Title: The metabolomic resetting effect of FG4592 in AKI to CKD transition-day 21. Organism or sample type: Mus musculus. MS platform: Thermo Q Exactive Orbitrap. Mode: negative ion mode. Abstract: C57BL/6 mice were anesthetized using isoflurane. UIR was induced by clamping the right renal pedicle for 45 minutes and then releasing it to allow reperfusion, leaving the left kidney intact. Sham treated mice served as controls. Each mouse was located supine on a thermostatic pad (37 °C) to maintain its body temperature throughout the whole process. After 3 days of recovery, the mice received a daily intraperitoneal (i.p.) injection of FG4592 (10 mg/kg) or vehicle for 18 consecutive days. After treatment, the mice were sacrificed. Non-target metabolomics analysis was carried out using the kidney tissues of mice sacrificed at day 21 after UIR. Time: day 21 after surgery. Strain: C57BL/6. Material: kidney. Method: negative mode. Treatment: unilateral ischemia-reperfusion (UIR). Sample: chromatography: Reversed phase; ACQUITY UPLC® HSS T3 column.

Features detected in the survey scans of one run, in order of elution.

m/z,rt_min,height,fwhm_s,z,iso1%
309.171,11.20,9.9e4,9,-,-
337.089,11.20,4.3e4,41,-,-
149.999,11.20,3.8e4,3,-,-
135.893,11.21,6.0e5,19,-,-
135.970,11.21,4.2e5,51,-,-
151.025,11.21,3.3e5,167,-,-
125.034,11.21,3.0e5,33,-,-
116.034,11.21,2.7e5,14,-,-
121.998,11.21,2.3e5,118,-,-
351.218,11.21,1.3e5,10,1,24
237.061,11.21,5.2e4,34,-,-
329.153,11.21,4.7e4,9,-,-
96.959,11.21,3.5e4,9,-,-
278.140,11.22,1.0e5,4,-,-
183.076,11.22,3.3e4,25,-,-
236.105,11.23,1.0e5,9,-,-
299.105,11.23,4.5e4,6,-,-
334.996,11.23,3.8e4,12,-,-
221.154,11.24,6.4e4,9,-,-
356.172,11.24,5.8e4,9,-,-
381.265,11.24,4.5e4,8,-,-
162.055,11.25,5.5e5,3,-,-
88.039,11.25,2.7e5,2,-,-
346.170,11.25,1.2e5,4,1,28
309.992,11.25,1.2e5,25,-,-
256.072,11.26,4.1e5,20,1,24
117.018,11.26,3.0e5,8,-,-
308.079,11.26,1.3e5,4,-,-
310.990,11.26,6.3e4,14,-,-
120.895,11.26,5.9e4,30,-,-
291.089,11.26,5.9e4,5,-,-
158.045,11.26,5.7e4,34,-,-
281.060,11.26,4.1e4,2,-,-
155.864,11.26,3.4e4,6,-,-
511.152,11.26,3.3e4,6,-,-
160.060,11.27,6.1e4,186,-,-
116.070,11.28,8.8e5,7,-,-
308.993,11.28,5.3e5,35,-,-
245.043,11.28,4.6e4,9,-,-
430.977,11.28,3.6e4,7,-,-
209.066,11.29,6.3e5,23,1,6
210.066,11.30,4.1e4,6,-,-
349.198,11.31,9.9e4,3,-,-
332.208,11.31,9.1e4,3,-,-
324.176,11.31,4.9e4,3,-,-
125.898,11.31,4.6e4,7,-,-
545.064,11.31,3.4e4,4,-,-
322.179,11.32,1.3e5,3,-,-
256.192,11.32,6.0e4,3,-,-
229.180,11.32,3.6e4,7,-,-
311.223,11.33,3.3e4,12,-,-
112.984,11.33,8.0e5,5,-,-
181.050,11.33,2.3e5,5,-,-
114.055,11.34,4.1e5,8,-,-
351.099,11.34,1.1e5,5,-,-
290.140,11.34,4.8e4,4,-,-
275.097,11.34,4.6e4,5,-,-
132.011,11.34,3.8e4,10,-,-
172.060,11.36,4.8e4,18,-,-
274.047,11.36,4.0e4,4,-,-
308.079,11.37,1.4e5,5,-,-
116.070,11.38,8.7e5,5,-,-
116.034,11.38,2.8e5,19,-,-
129.037,11.38,1.9e5,551,-,-
291.089,11.38,9.6e4,4,-,-
511.153,11.38,5.7e4,5,-,-
270.208,11.38,4.1e4,8,-,-
281.060,11.38,3.9e4,3,-,-
313.067,11.38,3.9e4,4,-,-
497.168,11.38,3.7e4,13,-,-
96.957,11.38,3.6e4,5,-,-
87.007,11.39,3.9e5,3,-,-
88.039,11.39,2.8e5,4,-,-
321.099,11.39,2.1e5,4,-,-
145.049,11.39,1.9e5,202,-,-
333.023,11.39,1.1e5,4,-,-
499.203,11.39,9.5e4,3,-,-
248.080,11.39,7.9e4,17,-,-
171.019,11.39,7.2e4,56,-,-
202.050,11.39,6.1e4,3,-,-
389.087,11.39,5.0e4,4,-,-
338.090,11.40,3.7e5,5,1,15
130.050,11.40,3.0e5,191,1,11
529.213,11.40,2.0e5,3,1,30
541.164,11.40,1.4e5,5,1,38
311.070,11.40,8.8e4,6,-,-
613.204,11.40,6.7e4,4,-,-
353.037,11.40,6.7e4,4,-,-
691.180,11.40,6.6e4,3,-,-
655.251,11.40,6.2e4,4,-,-
247.101,11.40,5.8e4,3,-,-
96.958,11.40,4.9e4,5,-,-
393.030,11.40,4.5e4,5,-,-
733.227,11.40,4.3e4,3,-,-
528.212,11.40,4.3e4,4,-,-
595.228,11.40,3.5e4,3,-,-
176.010,11.40,3.4e4,2,-,-
427.077,11.41,1.0e5,4,-,-
511.202,11.41,7.9e4,3,-,-
145.097,11.41,6.0e4,8,-,-
